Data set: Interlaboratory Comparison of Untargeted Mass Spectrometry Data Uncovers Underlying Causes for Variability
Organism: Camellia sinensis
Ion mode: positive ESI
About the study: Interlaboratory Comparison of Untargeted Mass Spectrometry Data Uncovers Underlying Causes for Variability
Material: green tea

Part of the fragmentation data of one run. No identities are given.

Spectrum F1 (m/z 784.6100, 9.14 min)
770.532 4
752.517 2
607.433 2
185.077 7
184.074 100

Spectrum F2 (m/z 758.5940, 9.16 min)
185.078 6
184.074 100

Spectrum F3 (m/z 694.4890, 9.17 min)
639.362 4
185.077 6
184.073 100

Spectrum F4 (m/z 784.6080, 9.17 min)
770.529 3
769.519 2
768.516 6
185.077 6
184.074 100

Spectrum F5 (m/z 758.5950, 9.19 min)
185.077 6
184.074 100

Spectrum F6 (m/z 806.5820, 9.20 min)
791.562 4
790.555 6
788.539 4
749.431 3
748.501 3
747.492 3
690.468 3
625.443 4
185.077 6
184.073 100

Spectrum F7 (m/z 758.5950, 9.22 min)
185.077 6
184.074 100

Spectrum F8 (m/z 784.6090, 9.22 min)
770.525 5
769.517 6
768.515 15
185.076 7
184.074 100

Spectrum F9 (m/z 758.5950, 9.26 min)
185.077 5
184.074 100

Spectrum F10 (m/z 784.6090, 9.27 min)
770.527 2
769.522 2
768.520 5
185.077 6
184.074 100

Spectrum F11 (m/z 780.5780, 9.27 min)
722.474 3
721.475 6
597.486 3
185.078 6
184.074 100

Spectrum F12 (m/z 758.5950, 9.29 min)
185.077 6
184.074 100

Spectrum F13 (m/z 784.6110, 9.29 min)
768.520 3
607.433 2
185.078 7
184.074 100

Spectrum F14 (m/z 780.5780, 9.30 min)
722.482 3
721.472 4
597.487 2
185.077 4
184.074 100

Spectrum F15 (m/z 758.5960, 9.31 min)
185.077 7
184.113 2
184.074 100

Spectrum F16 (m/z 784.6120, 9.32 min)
768.514 4
607.436 3
185.077 7
184.074 100

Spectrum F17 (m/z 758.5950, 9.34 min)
185.076 6
184.111 2
184.074 100

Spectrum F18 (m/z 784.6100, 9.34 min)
768.516 5
607.435 3
185.077 6
184.074 100

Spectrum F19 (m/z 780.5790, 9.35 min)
721.476 5
601.446 4
597.485 2
313.272 2
185.076 5
184.074 100

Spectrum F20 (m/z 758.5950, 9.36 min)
185.077 6
184.074 100

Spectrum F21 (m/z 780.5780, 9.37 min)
722.479 2
721.473 5
602.447 3
601.445 8
363.216 4
313.274 3
185.076 3
184.074 100

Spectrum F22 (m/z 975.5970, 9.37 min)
975.564 100
974.552 1

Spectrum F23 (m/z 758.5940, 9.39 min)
185.076 6
184.112 2
184.074 100

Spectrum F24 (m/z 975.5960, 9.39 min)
975.664 2
975.564 100
974.563 1

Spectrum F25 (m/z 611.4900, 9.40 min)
594.455 31
593.455 88
519.422 30
336.263 25
335.257 100
334.246 22
333.242 73
261.225 26
259.206 63
241.196 22

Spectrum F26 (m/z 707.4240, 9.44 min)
184.074 100

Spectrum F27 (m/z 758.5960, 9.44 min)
185.076 7
184.074 100

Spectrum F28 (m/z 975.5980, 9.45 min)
537.404 58
537.385 100
463.316 95

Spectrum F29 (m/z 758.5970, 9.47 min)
185.077 5
184.112 2
184.074 100

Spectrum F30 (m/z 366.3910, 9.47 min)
285.298 20
284.295 100
199.966 11

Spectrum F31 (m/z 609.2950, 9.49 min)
593.266 11
592.261 45
591.259 100
577.246 11
559.233 10
550.255 7
549.250 9
531.238 18

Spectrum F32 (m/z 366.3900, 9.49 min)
285.298 19
284.295 100
199.966 7

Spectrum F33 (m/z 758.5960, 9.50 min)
185.077 6
184.074 100

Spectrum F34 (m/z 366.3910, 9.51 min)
285.298 22
284.296 100
199.966 5

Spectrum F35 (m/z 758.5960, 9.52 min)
185.077 6
184.112 2
184.074 100

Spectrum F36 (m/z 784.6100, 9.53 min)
747.359 2
185.077 6
184.074 100

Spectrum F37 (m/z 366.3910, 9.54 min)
286.301 2
285.298 20
284.343 2
284.295 100
199.967 3

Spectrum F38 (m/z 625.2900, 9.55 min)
609.448 34
608.259 27
607.255 64
581.273 41
566.248 55
565.244 67
539.259 36
538.256 100
521.254 24
335.259 21

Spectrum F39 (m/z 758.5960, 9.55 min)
185.077 6
184.113 2
184.074 100

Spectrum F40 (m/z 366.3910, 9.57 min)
286.302 2
285.298 21
284.343 3
284.295 100
199.966 2

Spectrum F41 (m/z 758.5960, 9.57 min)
185.078 6
184.113 2
184.074 100

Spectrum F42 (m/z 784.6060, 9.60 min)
769.515 2
768.512 4
185.076 6
184.074 100

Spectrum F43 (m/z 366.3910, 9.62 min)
286.300 2
285.298 20
284.343 3
284.295 100
199.966 3

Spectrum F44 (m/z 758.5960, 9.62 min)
185.077 6
184.113 2
184.074 100

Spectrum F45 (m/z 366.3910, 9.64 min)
286.300 2
285.298 22
284.295 100
199.966 5

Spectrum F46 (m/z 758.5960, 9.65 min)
185.077 6
184.113 2
184.074 100

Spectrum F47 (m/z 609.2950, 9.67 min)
593.268 9
592.263 41
591.261 100
560.237 4
559.234 10
532.241 6
531.239 16

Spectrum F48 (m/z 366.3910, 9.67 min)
285.298 19
284.295 100
199.967 18

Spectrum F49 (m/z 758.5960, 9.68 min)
185.077 6
184.112 2
184.074 100

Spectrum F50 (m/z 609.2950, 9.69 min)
593.265 8
592.264 42
591.261 100
560.239 4
559.234 9
532.235 5
531.238 15
283.263 3
133.087 3
89.060 3

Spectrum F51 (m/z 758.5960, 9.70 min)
185.077 6
184.113 2
184.074 100

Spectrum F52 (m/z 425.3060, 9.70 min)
387.180 7
386.182 21
385.178 100
366.197 10
365.194 28
343.135 4
315.123 11
301.143 7
281.136 7
83.087 3

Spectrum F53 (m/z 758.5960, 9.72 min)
185.077 6
184.113 3
184.074 100

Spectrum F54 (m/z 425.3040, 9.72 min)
409.346 6
387.174 7
386.182 16
385.179 100
366.197 6
365.195 35
315.121 6
301.140 9
287.201 4
281.139 6

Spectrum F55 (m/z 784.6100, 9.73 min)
768.512 3
185.078 7
184.074 100

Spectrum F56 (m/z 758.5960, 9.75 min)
185.077 6
184.113 2
184.074 100

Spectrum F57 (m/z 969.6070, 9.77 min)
969.668 3
969.575 100
969.471 1
968.560 1

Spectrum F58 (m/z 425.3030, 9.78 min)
387.182 9
386.181 19
385.178 100
366.201 7
365.193 31
343.133 5
301.141 7
288.204 6
287.200 29
281.135 7

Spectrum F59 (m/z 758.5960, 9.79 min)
185.077 6
184.113 2
184.074 100

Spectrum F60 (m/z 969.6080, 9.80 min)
969.668 3
969.575 100
969.470 1
968.560 3

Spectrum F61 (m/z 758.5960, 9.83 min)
185.078 7
184.113 2
184.074 100

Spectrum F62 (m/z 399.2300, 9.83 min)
300.141 32
296.295 33
283.263 39
243.073 52
199.074 34
156.139 100
57.069 27

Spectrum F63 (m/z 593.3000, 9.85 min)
533.255 100

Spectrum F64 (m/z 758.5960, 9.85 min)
185.077 6
184.113 3
184.074 100

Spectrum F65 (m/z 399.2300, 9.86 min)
357.148 46
311.295 52
299.165 52
296.295 67
283.262 74
243.074 40
199.074 100
185.083 39
156.137 53
57.071 29

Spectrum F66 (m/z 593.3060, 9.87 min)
533.255 100

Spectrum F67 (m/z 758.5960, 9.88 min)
185.076 6
184.112 3
184.074 100

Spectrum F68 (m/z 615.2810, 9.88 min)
583.227 2
541.247 8
540.244 38
539.241 100

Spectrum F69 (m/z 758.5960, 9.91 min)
185.077 6
184.113 2
184.074 100

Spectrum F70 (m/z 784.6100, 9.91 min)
185.076 7
184.074 100

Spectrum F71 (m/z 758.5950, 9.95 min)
185.077 6
184.113 2
184.074 100

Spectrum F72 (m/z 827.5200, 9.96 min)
812.503 43
811.491 100
743.435 16
702.427 21
687.631 21
663.401 26
662.404 93
661.389 15
578.303 53
184.073 79

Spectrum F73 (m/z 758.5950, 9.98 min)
185.077 6
184.112 2
184.074 100

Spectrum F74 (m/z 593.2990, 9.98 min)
533.256 100

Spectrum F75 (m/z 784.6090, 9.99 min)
185.077 6
184.074 100

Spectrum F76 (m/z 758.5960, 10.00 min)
185.077 6
184.074 100

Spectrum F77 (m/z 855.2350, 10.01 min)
853.592 23
853.538 24
771.475 18
692.585 35
674.573 23
431.082 17
357.067 23
356.067 21
283.019 100
184.073 27

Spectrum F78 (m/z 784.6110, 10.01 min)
185.077 7
184.074 100

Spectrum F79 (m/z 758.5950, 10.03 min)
185.077 6
184.113 2
184.074 100

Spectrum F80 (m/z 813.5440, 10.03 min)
798.561 12
796.547 11
654.601 22
636.592 18
535.276 13
356.070 17
355.070 72
281.050 30
221.086 17
184.074 100

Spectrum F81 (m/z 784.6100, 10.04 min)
185.076 7
184.074 100

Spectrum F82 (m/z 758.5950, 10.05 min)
185.077 6
184.111 2
184.074 100

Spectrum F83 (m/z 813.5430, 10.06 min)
798.563 15
654.601 30
636.594 14
535.281 20
519.292 19
356.071 25
355.070 100
281.052 34
221.084 22
184.074 99

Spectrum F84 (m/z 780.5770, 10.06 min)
723.486 2
722.481 6
721.477 14
597.486 5
185.076 3
184.074 100

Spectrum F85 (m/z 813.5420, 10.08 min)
535.279 28
519.293 30
356.069 27
355.069 100
281.051 44
221.085 23
184.074 98

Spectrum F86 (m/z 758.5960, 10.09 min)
185.076 6
184.112 2
184.074 100

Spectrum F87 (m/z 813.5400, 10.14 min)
535.282 37
519.293 30
356.069 34
355.069 100
281.051 36
221.085 26
184.073 74

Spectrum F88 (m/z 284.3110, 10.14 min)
268.978 91
240.233 40
102.093 56
88.077 100

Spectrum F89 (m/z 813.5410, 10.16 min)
535.282 22
356.071 27
355.072 100
281.052 36
221.084 20
184.074 58

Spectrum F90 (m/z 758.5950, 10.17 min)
185.076 7
184.074 100

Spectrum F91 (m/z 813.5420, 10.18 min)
535.271 17
429.088 10
357.068 9
356.072 21
355.070 100
341.019 9
282.050 9
281.051 35
221.084 21
184.074 56

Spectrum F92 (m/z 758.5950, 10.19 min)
185.077 6
184.074 100

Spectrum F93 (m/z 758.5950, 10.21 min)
185.077 6
184.074 100

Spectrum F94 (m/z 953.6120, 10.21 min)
953.674 8
953.581 100
952.568 1

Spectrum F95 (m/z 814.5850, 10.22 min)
654.598 10
535.273 11
429.088 11
357.071 15
356.070 28
355.070 100
282.049 9
281.052 34
221.085 19
184.074 48

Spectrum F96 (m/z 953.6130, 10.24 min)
953.674 6
953.580 100
953.487 1
952.564 1

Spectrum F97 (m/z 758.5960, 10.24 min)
185.077 5
184.074 100

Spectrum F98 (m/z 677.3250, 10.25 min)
661.291 4
660.290 20
659.286 41
593.268 9
592.263 43
591.260 100
559.233 5
532.244 4
531.240 9
476.257 2

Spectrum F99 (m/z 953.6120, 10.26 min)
953.674 5
953.580 100
953.487 1
952.551 1

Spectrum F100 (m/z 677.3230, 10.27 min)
662.607 3
661.297 5
660.289 19
659.286 40
593.269 9
592.263 41
591.260 100
559.231 5
532.241 4
531.238 10

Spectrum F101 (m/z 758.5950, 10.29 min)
185.076 7
184.074 100

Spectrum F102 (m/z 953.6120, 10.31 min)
953.674 5
953.580 100
953.490 1
952.566 3

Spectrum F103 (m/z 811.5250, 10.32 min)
796.540 8
753.475 6
752.453 15
751.452 17
535.270 29
534.272 7
429.085 8
355.070 28
281.051 15
184.074 100

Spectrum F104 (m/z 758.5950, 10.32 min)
185.077 7
184.074 100

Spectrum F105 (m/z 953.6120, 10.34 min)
953.673 6
953.581 100
953.495 1
952.565 3

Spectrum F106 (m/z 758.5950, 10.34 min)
185.077 7
184.074 100

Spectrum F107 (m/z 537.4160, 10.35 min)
497.326 75
497.277 91
371.163 74
297.210 100
282.278 100
272.256 94
254.249 97

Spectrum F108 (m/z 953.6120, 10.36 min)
951.572 83
537.393 100
271.807 50

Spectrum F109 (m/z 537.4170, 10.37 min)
497.353 59
497.279 100
371.162 59
300.287 55
297.206 80
282.284 52
254.249 81
133.087 69
89.060 66

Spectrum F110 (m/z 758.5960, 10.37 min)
185.077 5
184.074 100

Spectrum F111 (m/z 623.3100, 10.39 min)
607.281 10
606.278 42
605.275 100
594.280 19
591.257 9
577.282 5
573.248 7
563.263 5
546.259 14
545.254 28

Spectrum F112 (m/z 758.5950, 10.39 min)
743.403 2
185.077 6
184.074 100

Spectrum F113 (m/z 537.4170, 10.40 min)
497.278 67
496.330 71
371.164 86
297.208 46
282.279 53
254.249 100
188.104 54
144.077 56
133.088 68
89.060 88

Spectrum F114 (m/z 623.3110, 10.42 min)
607.280 9
606.277 39
605.276 100
594.279 2
592.266 2
591.260 5
574.249 2
573.249 6
546.259 10
545.253 25

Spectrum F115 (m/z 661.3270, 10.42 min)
608.394 5
607.392 13
601.281 5
577.271 9
576.269 41
575.265 100
551.328 8
547.272 7
516.247 12
515.245 29

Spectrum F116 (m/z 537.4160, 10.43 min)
497.330 28
497.277 83
496.835 33
496.327 100
371.160 59
297.205 29
272.254 35
254.251 36
133.087 32
89.060 51

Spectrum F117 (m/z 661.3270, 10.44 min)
607.393 8
601.281 6
577.272 8
576.269 42
575.266 100
551.329 5
547.271 7
516.247 12
515.245 30
473.233 4

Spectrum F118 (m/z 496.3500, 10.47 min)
455.316 50
401.225 61
371.165 100
